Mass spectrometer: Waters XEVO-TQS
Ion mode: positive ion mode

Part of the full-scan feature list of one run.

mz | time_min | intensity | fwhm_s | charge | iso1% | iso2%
398.904 | 0.89 | 1.3e8 | 12 | - | - | -
399.030 | 0.89 | 1.3e8 | 12 | - | - | -
399.093 | 0.89 | 1.3e8 | 12 | 2 | 77 | -
399.219 | 0.89 | 1.3e8 | 12 | - | - | -
399.345 | 0.89 | 1.3e8 | 6 | - | - | -
399.408 | 0.89 | 1.3e8 | 6 | - | - | -
399.471 | 0.89 | 1.3e8 | 6 | - | - | -
398.778 | 0.89 | 1.3e8 | 6 | - | - | -
399.534 | 0.89 | 1.3e8 | 6 | - | - | -
228.130 | 0.92 | 9.6e7 | 6 | - | - | -
227.311 | 0.92 | 8.3e7 | 10 | - | - | -
227.059 | 0.92 | 7.9e7 | 8 | - | - | -
227.122 | 0.92 | 7.9e7 | 8 | - | - | -
227.185 | 0.92 | 7.9e7 | 8 | - | - | -
226.617 | 0.92 | 7.7e7 | 8 | - | - | -
226.933 | 0.92 | 7.6e7 | 8 | - | - | -
227.248 | 0.92 | 7.5e7 | 8 | - | - | -
226.996 | 0.92 | 7.4e7 | 10 | - | - | -
226.870 | 0.92 | 7.2e7 | 8 | - | - | -
227.374 | 0.92 | 7.0e7 | 8 | - | - | -
226.807 | 0.92 | 6.7e7 | 16 | - | - | -
226.743 | 0.92 | 6.0e7 | 10 | - | - | -
496.254 | 0.92 | 5.6e7 | 6 | - | - | -
496.065 | 0.92 | 5.5e7 | 6 | 2 | 74 | -
496.317 | 0.92 | 5.4e7 | 8 | - | - | -
496.191 | 0.92 | 5.4e7 | 6 | - | - | -
496.128 | 0.92 | 5.3e7 | 6 | 2 | 63 | -
496.443 | 0.92 | 5.0e7 | 6 | - | - | -
496.380 | 0.92 | 5.0e7 | 6 | - | - | -
495.876 | 0.92 | 4.8e7 | 8 | - | - | -
496.002 | 0.92 | 4.7e7 | 6 | 2 | 92 | -
495.939 | 0.92 | 4.5e7 | 6 | - | - | -
495.813 | 0.92 | 4.5e7 | 8 | - | - | -
458.449 | 2.16 | 1.3e8 | 136 | - | - | -
458.134 | 2.19 | 1.3e8 | 128 | - | - | -
458.197 | 2.19 | 1.3e8 | 136 | - | - | -
458.386 | 2.22 | 1.3e8 | 132 | - | - | -
458.071 | 2.22 | 1.3e8 | 124 | - | - | -
458.323 | 2.26 | 1.3e8 | 136 | - | - | -
458.575 | 2.26 | 1.3e8 | 124 | - | - | -
458.512 | 2.26 | 1.3e8 | 134 | - | - | -
458.260 | 2.26 | 1.3e8 | 138 | - | - | -
457.945 | 2.29 | 1.3e8 | 116 | - | - | -
457.882 | 2.32 | 1.3e8 | 108 | - | - | -
458.008 | 2.32 | 1.3e8 | 118 | - | - | -
486.299 | 2.32 | 1.3e8 | 100 | - | - | -
486.425 | 2.32 | 1.3e8 | 100 | - | - | -
458.638 | 2.36 | 1.3e8 | 110 | - | - | -
457.819 | 2.36 | 1.3e8 | 106 | - | - | -
486.173 | 2.36 | 1.3e8 | 100 | - | - | -
486.236 | 2.36 | 1.3e8 | 102 | - | - | -
486.551 | 2.36 | 1.3e8 | 98 | - | - | -
486.110 | 2.39 | 1.3e8 | 98 | - | - | -
486.488 | 2.39 | 1.3e8 | 100 | - | - | -
486.362 | 2.39 | 1.3e8 | 100 | - | - | -
486.047 | 2.39 | 1.3e8 | 98 | - | - | -
485.984 | 2.39 | 1.3e8 | 96 | - | - | -
486.614 | 2.39 | 1.3e8 | 94 | - | - | -
458.701 | 2.42 | 1.3e8 | 102 | - | - | -
485.921 | 2.46 | 1.3e8 | 94 | - | - | -
486.677 | 2.46 | 1.3e8 | 90 | - | - | -
485.858 | 2.52 | 1.3e8 | 88 | - | - | -
486.740 | 2.52 | 1.3e8 | 86 | - | - | -
458.764 | 2.56 | 1.3e8 | 94 | - | - | -
457.756 | 2.59 | 1.3e8 | 92 | - | - | -
485.795 | 2.59 | 1.3e8 | 82 | - | - | -
486.803 | 2.59 | 1.3e8 | 74 | - | - | -
459.520 | 2.66 | 1.3e8 | 74 | - | - | -
459.079 | 2.66 | 1.3e8 | 74 | - | - | -
459.016 | 2.66 | 1.3e8 | 74 | - | - | -
458.953 | 2.66 | 1.3e8 | 74 | - | - | -
458.890 | 2.66 | 1.3e8 | 76 | - | - | -
458.827 | 2.66 | 1.3e8 | 84 | - | - | -
459.457 | 2.66 | 1.3e8 | 76 | - | - | -
459.394 | 2.66 | 1.3e8 | 78 | - | - | -
459.268 | 2.66 | 1.3e8 | 74 | - | - | -
459.331 | 2.66 | 1.3e8 | 76 | - | - | -
459.583 | 2.69 | 1.3e8 | 72 | - | - | -
459.142 | 2.69 | 1.3e8 | 74 | - | - | -
459.205 | 2.69 | 1.3e8 | 74 | - | - | -
303.942 | 2.69 | 1.3e8 | 660 | - | - | -
361.601 | 2.69 | 1.3e8 | 626 | - | - | -
487.244 | 2.69 | 1.3e8 | 66 | - | - | -
487.370 | 2.69 | 1.3e8 | 66 | - | - | -
487.433 | 2.69 | 1.3e8 | 66 | - | - | -
487.559 | 2.69 | 1.3e8 | 66 | - | - | -
486.866 | 2.69 | 1.3e8 | 68 | - | - | -
487.118 | 2.72 | 1.3e8 | 64 | - | - | -
487.181 | 2.72 | 1.3e8 | 66 | - | - | -
487.307 | 2.72 | 1.3e8 | 66 | - | - | -
487.496 | 2.72 | 1.3e8 | 66 | - | - | -
487.055 | 2.72 | 1.3e8 | 66 | - | - | -
486.992 | 2.72 | 1.3e8 | 66 | - | - | -
486.929 | 2.72 | 1.3e8 | 66 | - | - | -
459.646 | 2.76 | 1.3e8 | 68 | - | - | -
303.879 | 2.79 | 1.3e8 | 642 | - | - | -
487.622 | 2.79 | 1.3e8 | 62 | - | - | -
459.709 | 2.86 | 1.3e8 | 60 | - | - | -
487.685 | 2.86 | 1.3e8 | 56 | - | - | -
303.816 | 2.89 | 1.3e8 | 638 | - | - | -
485.732 | 2.89 | 1.3e8 | 62 | - | - | -
361.664 | 2.89 | 1.3e8 | 568 | - | - | -
304.509 | 2.92 | 1.3e8 | 632 | - | - | -
303.753 | 2.96 | 1.3e8 | 618 | - | - | -
333.685 | 3.02 | 1.3e8 | 594 | - | - | -
487.748 | 3.02 | 1.3e8 | 52 | 1 | 26 | -
460.465 | 3.02 | 9.1e7 | 50 | - | - | -
460.529 | 3.02 | 8.8e7 | 50 | 1 | 17 | -
459.772 | 3.06 | 1.3e8 | 52 | 2 | 63 | -
303.690 | 3.06 | 1.3e8 | 588 | - | - | -
459.835 | 3.06 | 1.3e8 | 40 | 2 | 68 | -
459.898 | 3.06 | 1.1e8 | 40 | 2 | 81 | -
459.961 | 3.06 | 9.0e7 | 46 | - | - | -
460.591 | 3.06 | 8.7e7 | 50 | - | - | -
460.024 | 3.06 | 8.6e7 | 42 | - | - | -
460.150 | 3.06 | 8.4e7 | 46 | 2 | 87 | -
460.718 | 3.06 | 6.1e7 | 56 | - | - | -
485.669 | 3.09 | 9.1e7 | 40 | - | - | -
487.937 | 3.09 | 7.9e7 | 44 | 2 | 84 | -
488.126 | 3.09 | 6.5e7 | 46 | 2 | 87 | -
333.748 | 3.13 | 1.3e8 | 539 | - | - | -
487.811 | 3.13 | 1.3e8 | 46 | 2 | 52 | -
487.874 | 3.13 | 9.3e7 | 44 | 2 | 72 | -
488.000 | 3.13 | 7.0e7 | 46 | 2 | 89 | -
488.189 | 3.13 | 6.7e7 | 44 | 2 | 68 | -
488.252 | 3.13 | 6.5e7 | 44 | 2 | 54 | -
488.063 | 3.13 | 6.5e7 | 46 | 2 | 95 | -
304.572 | 3.16 | 1.3e8 | 588 | - | - | -
457.693 | 3.16 | 1.3e8 | 60 | - | - | -
460.087 | 3.16 | 8.6e7 | 44 | - | - | -
457.630 | 3.16 | 7.4e7 | 36 | - | - | -
333.811 | 3.19 | 1.3e8 | 499 | - | - | -
361.727 | 3.19 | 1.3e8 | 72 | - | - | -
460.213 | 3.19 | 8.7e7 | 42 | - | - | -
333.874 | 3.23 | 1.3e8 | 481 | - | - | -
304.635 | 3.26 | 1.3e8 | 529 | - | - | -
333.937 | 3.26 | 1.3e8 | 413 | - | - | -
361.790 | 3.26 | 1.3e8 | 62 | - | - | -
334.441 | 3.26 | 1.3e8 | 451 | - | - | -
334.189 | 3.26 | 1.3e8 | 455 | - | - | -
334.252 | 3.26 | 1.3e8 | 441 | - | - | -
361.853 | 3.29 | 1.3e8 | 56 | - | - | -
334.378 | 3.29 | 1.3e8 | 459 | - | - | -
334.126 | 3.29 | 1.3e8 | 435 | - | - | -
334.063 | 3.29 | 1.3e8 | 423 | - | - | -
334.315 | 3.29 | 1.3e8 | 459 | - | - | -
304.698 | 3.33 | 1.3e8 | 483 | - | - | -
334.504 | 3.33 | 1.3e8 | 377 | - | - | -
334.000 | 3.33 | 1.3e8 | 415 | - | - | -
361.916 | 3.36 | 1.3e8 | 50 | - | - | -
362.420 | 3.36 | 1.3e8 | 50 | - | - | -
362.294 | 3.36 | 1.3e8 | 50 | - | - | -
362.231 | 3.36 | 1.3e8 | 50 | - | - | -
362.168 | 3.36 | 1.3e8 | 48 | - | - | -
304.761 | 3.39 | 1.3e8 | 58 | - | - | -
305.139 | 3.39 | 1.3e8 | 58 | - | - | -
305.391 | 3.39 | 1.3e8 | 58 | - | - | -
305.265 | 3.39 | 1.3e8 | 58 | - | - | -
305.202 | 3.39 | 1.3e8 | 58 | - | - | -
305.454 | 3.39 | 1.3e8 | 56 | - | - | -
362.357 | 3.39 | 1.3e8 | 50 | - | - | -
362.105 | 3.39 | 1.3e8 | 48 | - | - | -
362.483 | 3.39 | 1.3e8 | 48 | - | - | -
304.887 | 3.43 | 1.3e8 | 54 | - | - | -
305.076 | 3.43 | 1.3e8 | 56 | - | - | -
305.013 | 3.43 | 1.3e8 | 52 | - | - | -
304.950 | 3.43 | 1.3e8 | 52 | - | - | -
305.328 | 3.43 | 1.3e8 | 56 | - | - | -
361.979 | 3.43 | 1.3e8 | 48 | - | - | -
334.567 | 3.43 | 1.3e8 | 54 | - | - | -
402.181 | 3.43 | 6.0e7 | 36 | 2 | 59 | -
402.244 | 3.43 | 6.0e7 | 38 | 2 | 42 | -
402.055 | 3.43 | 5.8e7 | 36 | - | - | -
402.307 | 3.43 | 5.8e7 | 38 | 2 | 35 | -
402.496 | 3.43 | 5.7e7 | 38 | 2 | 32 | -
401.992 | 3.43 | 5.4e7 | 38 | - | - | -
401.929 | 3.43 | 5.3e7 | 36 | - | - | -
402.559 | 3.43 | 5.0e7 | 38 | 2 | 37 | -
401.866 | 3.43 | 4.6e7 | 42 | - | - | -
304.824 | 3.46 | 1.3e8 | 54 | - | - | -
362.042 | 3.46 | 1.3e8 | 48 | - | - | -
362.546 | 3.46 | 1.3e8 | 46 | - | - | -
402.433 | 3.46 | 6.4e7 | 38 | 2 | 29 | -
402.370 | 3.46 | 6.0e7 | 40 | 2 | 31 | -
402.118 | 3.46 | 5.8e7 | 36 | 2 | 74 | -
401.803 | 3.46 | 4.4e7 | 40 | - | - | -
305.517 | 3.49 | 1.3e8 | 48 | - | - | -
331.606 | 3.56 | 1.3e8 | 632 | - | - | -
388.255 | 3.56 | 1.0e8 | 34 | 2 | 36 | -
388.318 | 3.56 | 1.0e8 | 34 | 2 | 33 | -
388.192 | 3.56 | 1.0e8 | 32 | 2 | 52 | -
388.129 | 3.56 | 9.9e7 | 32 | 2 | 70 | -
388.444 | 3.56 | 9.7e7 | 32 | 2 | 30 | -
388.003 | 3.56 | 9.6e7 | 32 | - | - | -
388.507 | 3.56 | 9.3e7 | 34 | 2 | 33 | -
387.940 | 3.56 | 8.7e7 | 34 | - | - | -
387.877 | 3.56 | 8.3e7 | 32 | - | - | -
388.570 | 3.56 | 7.9e7 | 36 | 2 | 38 | -
387.751 | 3.56 | 6.5e7 | 32 | - | - | -
388.381 | 3.59 | 1.0e8 | 34 | 2 | 29 | -
